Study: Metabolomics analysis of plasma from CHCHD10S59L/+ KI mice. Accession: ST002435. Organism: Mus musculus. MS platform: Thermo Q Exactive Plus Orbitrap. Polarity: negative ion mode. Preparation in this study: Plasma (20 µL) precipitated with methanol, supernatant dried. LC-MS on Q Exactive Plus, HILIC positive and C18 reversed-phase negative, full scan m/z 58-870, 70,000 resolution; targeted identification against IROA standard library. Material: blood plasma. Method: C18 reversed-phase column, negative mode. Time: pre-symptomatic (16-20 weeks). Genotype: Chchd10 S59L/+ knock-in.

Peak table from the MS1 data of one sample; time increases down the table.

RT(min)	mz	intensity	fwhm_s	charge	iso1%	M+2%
7.82	119.034	3.5e5	5	-	-	-
7.83	212.093	3.2e5	5	1	13	-
7.84	258.135	3.1e5	4	-	-	-
7.85	261.008	3.3e5	6	-	-	-
7.86	412.175	2.9e5	3	1	17	-
7.87	119.034	4.0e5	11	-	-	-
7.88	114.933	5.7e5	5	-	-	-
7.88	122.893	2.5e5	35	-	-	-
7.88	192.928	2.0e5	200	-	-	-
7.89	302.950	2.2e5	9	-	-	-
7.89	261.088	2.1e5	5	-	-	-
7.90	93.033	5.7e5	4	1	12	-
7.90	250.072	5.1e5	5	1	15	-
7.90	173.990	3.8e5	9	-	-	-
7.90	226.069	2.2e5	4	-	-	-
7.90	308.967	1.5e5	10	-	-	-
7.90	240.979	7.0e5	10	-	-	-
7.90	61.987	2.7e5	4	-	-	-
7.91	257.969	1.7e5	10	-	-	-
7.92	368.973	2.5e5	7	1	15	-
7.92	146.960	3.9e5	45	-	-	-
7.92	118.926	3.1e5	14	-	-	-
7.93	290.035	1.9e5	4	-	-	-
7.93	294.096	1.6e5	3	-	-	-
7.93	165.019	2.8e5	48	-	-	-
7.93	387.167	1.5e5	3	1	29	-
7.94	442.185	2.0e5	5	-	-	-
7.94	319.113	6.0e5	4	1	20	6
7.95	474.212	2.5e5	5	-	-	-
7.95	135.044	2.2e5	3	-	-	-
7.99	213.077	2.4e5	13	1	15	-
8.00	260.151	1.5e5	3	-	-	-
8.00	203.092	3.7e5	9	-	-	-
8.01	90.026	1.8e5	92	-	-	-
8.02	228.124	1.6e5	4	-	-	-
8.03	190.050	3.0e5	3	1	13	-
8.03	185.081	4.3e5	8	-	-	-
8.03	158.978	3.1e5	121	-	-	-
8.04	233.103	3.9e5	5	1	13	-
8.06	223.181	7.2e5	63	-	-	-
8.06	355.149	1.7e5	3	-	-	-
8.07	218.982	1.7e5	201	-	-	-
8.08	266.128	4.5e5	6	1	13	-
8.08	170.118	3.3e5	5	1	12	-
8.08	258.135	3.2e5	3	-	-	-
8.08	387.167	2.3e5	3	1	22	-
8.08	307.163	2.1e5	6	-	-	-
8.08	79.956	2.2e5	2	-	-	-
8.09	149.024	6.3e5	6	-	-	-
8.09	212.140	2.1e5	5	-	-	-
8.09	282.141	6.6e5	6	-	-	-
8.09	119.034	4.4e5	9	-	-	-
8.09	117.918	3.9e5	15	-	-	-
8.09	268.125	1.6e5	5	-	-	-
8.09	128.959	1.5e5	364	-	-	-
8.10	61.987	3.5e5	18	-	-	-
8.10	118.926	3.3e5	3	-	-	-
8.10	281.147	2.2e5	6	-	-	-
8.10	358.160	1.8e5	5	-	-	-
8.10	173.926	2.1e5	74	-	-	-
8.11	444.201	6.2e5	3	1	20	-
8.11	79.956	2.4e5	1	-	-	-
8.11	457.177	2.2e5	5	1	29	-
8.11	226.070	4.3e5	4	1	13	-
8.12	79.956	3.2e5	2	-	-	-
8.12	231.078	2.0e5	4	-	-	-
8.13	280.994	1.7e5	9	-	-	-
8.14	118.926	3.3e5	2	-	-	-
8.14	347.978	2.5e5	9	1	14	-
8.15	446.995	1.6e5	5	-	-	-
8.16	249.088	3.1e5	3	1	21	-
8.16	194.045	1.5e5	4	-	-	-
8.16	213.001	2.0e5	9	-	-	-
8.17	79.956	3.2e5	3	-	-	-
8.17	145.923	1.5e5	169	-	-	-
8.18	210.994	2.6e5	9	-	-	-
8.18	269.962	2.0e5	10	-	-	-
8.18	341.961	2.7e5	9	-	-	-
8.18	361.118	2.1e5	4	-	-	-
8.19	215.092	2.5e5	9	-	-	-
8.19	319.113	2.1e5	3	1	22	-
8.19	260.151	1.8e5	3	-	-	-
8.20	287.125	3.3e5	4	1	15	-
8.20	118.926	2.9e5	2	-	-	-
8.21	269.115	1.7e5	3	-	-	-
8.21	79.956	2.5e5	2	-	-	-
8.23	255.088	5.4e5	5	-	-	-
8.23	339.166	3.4e5	3	1	19	8
8.24	387.167	7.0e5	3	1	19	-
8.24	118.926	3.3e5	2	-	-	-
8.24	184.097	1.8e5	3	-	-	-
8.24	79.956	1.5e5	2	-	-	-
8.25	119.034	3.9e5	7	-	-	-
8.26	228.124	2.6e5	3	-	-	-
8.26	119.049	1.9e5	3	-	-	-
8.26	163.039	6.7e5	3	1	12	-
8.26	261.008	1.5e5	5	-	-	-
8.27	118.926	3.1e5	3	-	-	-
8.27	295.131	2.1e5	3	1	15	-
8.27	307.097	2.1e5	12	-	-	-
8.27	61.987	3.2e5	4	-	-	-
8.28	241.120	1.9e5	5	-	-	-
8.28	214.108	9.0e5	3	1	10	-
8.29	361.106	4.5e5	4	-	-	-
8.30	174.055	3.6e5	3	-	-	-
8.31	257.151	9.2e5	3	1	14	-
8.31	258.135	2.1e5	3	-	-	-
8.32	177.956	2.5e5	123	-	-	-
8.32	188.035	1.8e5	8	-	-	-
8.34	357.084	1.4e5	4	-	-	-
8.35	217.108	1.7e5	5	-	-	-
8.36	132.867	3.7e5	177	-	-	-
8.36	118.926	3.0e5	2	-	-	-
8.37	198.113	6.1e5	3	-	-	-
8.37	240.085	1.5e5	3	-	-	-
8.37	363.120	8.8e5	3	1	19	-
8.38	228.124	2.4e5	3	1	13	-
8.38	333.183	3.3e5	3	1	25	-
8.39	164.927	3.6e5	165	-	-	-
8.40	129.055	6.4e5	7	-	-	-
8.40	118.926	3.0e5	1	-	-	-
8.41	431.193	3.5e5	3	1	23	-
8.41	118.926	3.1e5	4	-	-	-
8.41	158.978	3.6e5	33	-	-	-
8.41	171.066	1.8e5	8	-	-	-
8.42	160.976	2.8e5	51	-	-	-
8.43	283.083	9.0e5	4	1	15	-
8.43	315.049	3.8e5	3	1	17	-
8.44	138.019	7.7e5	3	1	7	-
8.44	163.039	5.2e5	3	1	8	-
8.44	119.049	1.5e5	3	-	-	-
8.44	157.011	2.7e5	147	-	-	-
8.45	371.902	1.4e5	52	-	-	-
8.46	215.092	4.3e5	5	-	-	-
8.49	237.086	1.9e5	5	-	-	-
8.49	215.103	2.5e5	5	-	-	-
8.49	227.129	1.5e5	3	-	-	-
8.49	215.002	1.6e5	5	-	-	-
8.50	118.926	2.7e5	1	-	-	-
8.51	203.092	6.2e5	8	-	-	-
8.52	260.054	6.6e5	4	1	14	-
8.53	310.932	2.2e5	41	-	-	-
8.53	231.087	1.7e5	6	-	-	-
8.54	245.013	4.9e5	5	1	12	7
8.54	225.113	3.7e5	3	1	15	-
8.54	130.086	7.3e5	4	1	7	-
8.54	102.956	3.9e5	120	-	-	-
8.55	240.085	7.2e5	3	1	9	-
8.55	146.960	4.2e5	40	-	-	-
8.55	426.191	4.2e5	3	1	19	-
8.55	219.030	2.4e5	7	-	-	-
8.56	242.104	3.5e5	5	-	-	-
8.56	175.959	1.9e5	111	-	-	-
8.56	316.948	1.6e5	23	-	-	-
8.56	117.918	4.7e5	34	-	-	-
8.56	247.119	1.8e5	5	-	-	-
8.57	243.135	1.6e5	4	-	-	-
8.57	240.052	2.3e5	3	-	-	-
8.57	283.130	4.1e5	4	-	-	-
8.58	248.961	3.4e5	28	-	-	-
8.58	187.097	2.9e5	4	-	-	-
8.58	240.124	1.8e5	4	-	-	-
8.58	104.953	1.5e5	78	-	-	-
8.59	383.193	2.1e5	3	1	23	-
8.59	242.944	6.6e5	61	-	-	-
8.59	429.083	5.6e5	4	1	23	-
8.59	180.972	3.4e5	39	-	-	-
8.59	466.185	2.7e5	2	1	22	-
8.60	258.146	4.1e5	2	1	9	-
8.61	288.146	4.0e5	3	1	18	-
8.61	257.151	4.3e5	4	-	-	-
8.61	315.042	2.2e5	2	-	-	-
8.62	289.093	2.0e5	2	-	-	-
8.62	278.117	2.3e5	4	-	-	-
8.62	171.946	2.3e5	4	-	-	-
8.63	226.108	6.2e5	4	-	-	-
8.63	378.045	2.0e5	1	-	-	-
8.63	456.201	1.7e5	3	-	-	-
8.63	411.191	6.0e5	3	-	-	-
8.63	326.032	3.5e5	5	-	-	-
8.63	185.912	2.7e5	3	-	-	-
8.63	598.303	8.6e5	3	-	-	-
8.63	377.136	7.6e5	3	-	-	-
8.63	604.320	6.8e5	3	-	-	-
8.63	61.987	6.6e5	3	-	-	-
8.63	118.926	5.3e5	12	-	-	-
8.63	302.034	3.0e5	3	-	-	-
8.63	103.039	2.7e5	51	-	-	-
8.63	284.004	2.4e5	2	-	-	-
8.64	284.045	8.5e5	3	-	-	-
8.64	472.152	8.0e5	3	-	-	-
8.64	114.933	7.6e5	48	-	-	-
8.64	800.389	3.8e5	2	-	-	-
8.64	666.291	3.7e5	3	-	-	-
8.64	391.188	3.7e5	3	-	-	-
8.64	272.054	3.4e5	6	-	-	-
8.64	123.080	3.1e5	4	-	-	-
8.64	215.111	2.7e5	2	-	-	-
8.64	298.128	2.6e5	5	-	-	-
8.64	614.273	1.9e5	3	-	-	-
8.64	110.975	1.6e5	4	-	-	-
8.64	82.717	1.5e5	3	-	-	-
8.64	168.102	1.0e6	3	-	-	-
8.64	270.075	9.5e5	5	-	-	-
8.64	659.273	7.7e5	2	1	36	-
8.64	363.063	7.1e5	5	-	-	-
8.64	321.978	5.5e5	3	-	-	-
8.64	525.175	4.8e5	3	-	-	-
8.64	136.891	4.6e5	2	-	-	-
8.64	616.276	4.0e5	3	-	-	-
8.64	672.308	3.4e5	3	-	-	-
8.64	117.018	3.4e5	5	-	-	-
8.64	479.178	3.3e5	4	-	-	-
8.64	186.444	2.9e5	3	-	-	-
8.64	504.179	2.6e5	3	-	-	-
8.64	232.119	2.6e5	4	-	-	-
8.64	394.019	2.1e5	3	-	-	-
8.64	488.227	1.9e5	3	-	-	-
8.64	185.785	1.5e5	2	-	-	-
8.65	518.157	9.4e5	4	1	26	-
8.65	217.072	5.9e5	5	-	-	-
8.65	169.086	5.9e5	3	-	-	-
8.65	319.981	4.0e5	3	-	-	-
8.65	307.011	3.2e5	3	-	-	-
8.65	186.314	3.0e5	3	-	-	-
8.65	387.167	2.9e5	3	-	-	-
8.65	260.047	1.6e5	5	-	-	-
8.65	87.007	4.4e5	110	-	-	-
8.65	613.267	3.8e5	3	-	-	-
8.65	453.175	2.9e5	4	-	-	-
8.65	58.004	2.5e5	4	-	-	-
8.65	599.306	2.4e5	3	-	-	-
8.65	540.140	1.9e5	4	-	-	-
8.65	97.065	1.8e5	3	-	-	-
8.65	315.157	1.5e5	5	-	-	-
8.66	126.099	9.1e5	4	-	-	-
8.66	413.170	3.7e5	3	-	-	-
8.66	323.976	3.2e5	5	-	-	-
8.66	475.161	3.1e5	3	-	-	-
8.66	312.060	2.8e5	5	-	-	-
8.66	90.026	2.1e5	2	-	-	-
8.66	531.192	4.6e5	4	-	-	-
8.66	473.157	3.2e5	4	-	-	-
8.66	271.092	3.2e5	5	-	-	-
8.66	441.210	2.0e5	3	-	-	-
8.66	317.057	1.6e5	3	-	-	-
8.67	271.130	2.8e5	9	-	-	-
8.67	294.033	1.9e5	3	-	-	-
8.67	378.045	1.8e5	2	-	-	-
8.67	215.009	1.8e5	2	-	-	-
8.67	405.144	1.7e5	3	-	-	-
8.67	390.076	5.1e5	4	-	-	-
8.67	276.083	2.9e5	4	-	-	-
8.67	317.075	2.8e5	5	-	-	-
8.67	334.045	2.8e5	3	-	-	-
8.67	215.092	1.8e5	3	-	-	-
8.67	445.030	1.5e5	2	-	-	-
8.68	242.997	5.3e5	5	-	-	-
8.68	134.864	2.5e5	44	-	-	-
8.68	233.106	2.5e5	2	-	-	-
8.68	338.063	1.6e5	2	-	-	-
8.68	303.042	1.4e5	2	-	-	-
8.68	160.040	3.4e5	4	-	-	-
8.68	315.042	3.1e5	3	-	-	-
8.68	282.096	2.5e5	6	-	-	-
8.68	243.135	2.1e5	2	-	-	-
8.68	242.049	1.9e5	1	-	-	-
8.69	258.992	8.3e5	7	-	-	-
8.69	384.059	4.4e5	4	-	-	-
8.69	452.047	1.7e5	2	-	-	-
8.69	274.130	1.7e5	3	-	-	-
8.69	246.039	1.7e5	2	-	-	-
8.69	103.039	1.4e5	2	-	-	-
8.69	229.108	1.7e5	5	-	-	-
8.70	275.024	7.6e5	5	-	-	-
8.70	115.039	1.7e5	38	-	-	-
8.70	308.099	1.6e5	32	-	-	-
8.71	276.091	1.8e5	4	-	-	-
8.72	170.833	2.2e5	11	-	-	-
8.72	364.163	1.5e5	3	-	-	-
8.72	227.092	4.8e5	6	1	16	-
8.72	177.956	2.8e5	60	-	-	-
8.72	219.951	1.9e5	59	-	-	-
8.72	100.925	1.7e5	66	-	-	-
8.73	132.867	3.5e5	49	-	-	-
8.73	117.918	5.6e5	9	-	-	-
8.74	302.071	2.9e5	6	-	-	-
8.74	224.106	2.4e5	4	-	-	-
8.74	193.951	1.7e5	10	-	-	-
8.74	201.889	1.6e5	6	-	-	-
8.74	240.124	9.8e5	4	1	14	-
8.74	231.087	1.7e5	7	-	-	-
8.75	248.150	1.0e6	4	1	11	-
8.75	238.122	5.8e5	4	1	12	28
8.75	233.931	1.5e5	51	-	-	-
8.75	211.918	2.8e5	7	-	-	-
8.75	240.085	2.5e5	4	-	-	-
8.76	118.926	3.5e5	4	-	-	-
8.76	103.039	1.8e5	50	-	-	-
8.76	113.925	1.0e6	17	-	-	-
8.76	61.987	3.8e5	2	-	-	-
8.76	103.919	5.7e5	29	-	-	-
8.76	333.120	3.3e5	4	1	20	-
8.76	167.032	2.9e5	33	-	-	-
8.76	225.897	2.3e5	12	-	-	-
8.76	173.925	1.9e5	11	-	-	-
8.76	198.936	1.9e5	30	-	-	-
8.76	178.977	1.6e5	10	-	-	-
8.76	136.871	1.4e5	11	-	-	-
8.77	300.157	4.7e5	8	1	15	-
8.77	196.010	3.3e5	7	-	-	-
8.77	239.903	2.7e5	53	-	-	-
8.78	287.114	3.1e5	4	1	15	-
8.79	494.178	3.6e5	3	1	18	-
8.79	459.094	3.0e5	3	1	24	-
8.79	454.239	2.2e5	3	1	25	-
8.80	314.173	3.5e5	9	-	-	-
8.81	197.043	7.3e5	6	1	8	-
8.81	232.023	2.2e5	3	-	-	-
8.81	258.146	6.5e5	3	1	16	-
8.81	248.117	4.8e5	3	1	11	33
8.81	120.044	4.2e5	4	1	9	-
8.81	116.049	2.6e5	9	-	-	-
8.81	315.107	2.0e5	4	-	-	-
8.81	255.088	1.8e5	6	-	-	-
8.81	259.014	1.8e5	6	-	-	-
8.81	266.995	1.6e5	5	-	-	-
8.81	196.134	1.5e5	3	-	-	-
8.82	313.081	2.0e5	3	-	-	-
8.82	313.152	1.6e5	4	-	-	-
8.83	111.080	3.2e5	1	-	-	-
8.83	188.035	1.9e5	10	-	-	-
8.84	274.070	4.1e5	3	1	18	-
8.84	294.096	2.6e5	4	-	-	-
8.85	118.926	3.1e5	4	-	-	-
8.86	184.097	3.9e5	4	1	9	-
8.86	352.854	1.5e5	40	-	-	-
8.86	124.006	1.4e5	6	-	-	-
8.87	244.119	3.3e5	5	-	-	-
8.87	211.097	1.9e5	6	-	-	-
8.87	427.219	1.7e5	3	1	18	-
8.87	456.201	9.5e5	4	1	25	5
8.87	474.212	2.2e5	4	1	21	-
8.87	556.215	2.1e5	3	-	-	-
8.87	423.025	1.5e5	19	-	-	-
8.88	227.092	4.6e5	5	1	16	-
8.88	301.130	1.6e5	11	-	-	-
8.88	269.102	1.7e5	6	-	-	-
8.89	290.010	2.8e5	6	-	-	-
8.89	584.285	1.8e5	3	1	35	-
8.89	112.084	2.8e5	5	-	-	-
8.89	393.010	2.0e5	7	-	-	-
8.90	211.038	6.5e5	6	-	-	-
8.90	193.050	2.2e5	4	-	-	-
8.90	231.040	1.8e5	5	-	-	-
8.90	207.066	5.7e5	7	-	-	-
8.90	129.091	4.8e5	5	-	-	-
8.90	109.065	4.0e5	5	-	-	-
8.90	245.103	2.0e5	3	-	-	-
8.90	468.071	1.5e5	3	-	-	-
8.90	117.918	4.5e5	5	-	-	-
8.90	334.982	1.6e5	5	-	-	-
8.91	391.136	1.0e6	4	1	20	-
8.91	75.007	6.9e5	103	-	-	-
8.91	114.933	6.2e5	9	-	-	-
8.91	304.026	4.7e5	5	1	14	-
8.91	331.039	4.6e5	7	-	-	-
8.91	385.118	3.9e5	4	1	18	-
8.91	413.118	3.6e5	5	1	22	-
8.91	400.083	3.6e5	4	-	-	-
8.91	381.107	1.7e5	3	1	21	-
8.91	318.005	8.3e5	6	1	14	-
8.91	325.022	5.7e5	6	-	-	-
8.91	96.959	4.4e5	45	-	-	-
8.91	253.023	3.2e5	6	-	-	-
8.91	118.926	3.1e5	2	-	-	-
8.91	294.989	2.6e5	6	-	-	-
8.91	407.100	2.4e5	4	1	28	-
8.91	385.992	2.2e5	6	1	33	-
8.91	275.008	2.0e5	5	-	-	-
8.91	279.026	1.7e5	6	-	-	-
8.92	256.119	2.7e5	4	-	-	-
8.93	307.140	4.5e5	4	1	17	-
8.94	201.076	2.1e5	6	-	-	-
8.94	285.146	1.6e5	4	-	-	-
8.94	243.124	1.8e5	5	-	-	-
8.95	339.193	2.1e5	3	-	-	-
8.95	325.177	2.0e5	3	-	-	-
8.96	299.114	1.9e5	6	-	-	-
8.97	229.108	8.1e5	4	1	15	-
8.97	349.177	2.4e5	3	1	17	-
8.98	184.097	6.1e5	3	1	12	-
8.99	199.097	3.0e5	5	1	13	-
8.99	217.108	5.8e5	4	1	15	-
8.99	387.214	1.5e5	8	-	-	-
9.01	270.096	2.6e5	4	-	-	-
9.01	225.074	2.3e5	6	-	-	-
9.01	228.124	2.2e5	4	1	15	-
9.02	294.096	1.7e5	5	-	-	-
9.02	115.075	3.7e5	13	-	-	-
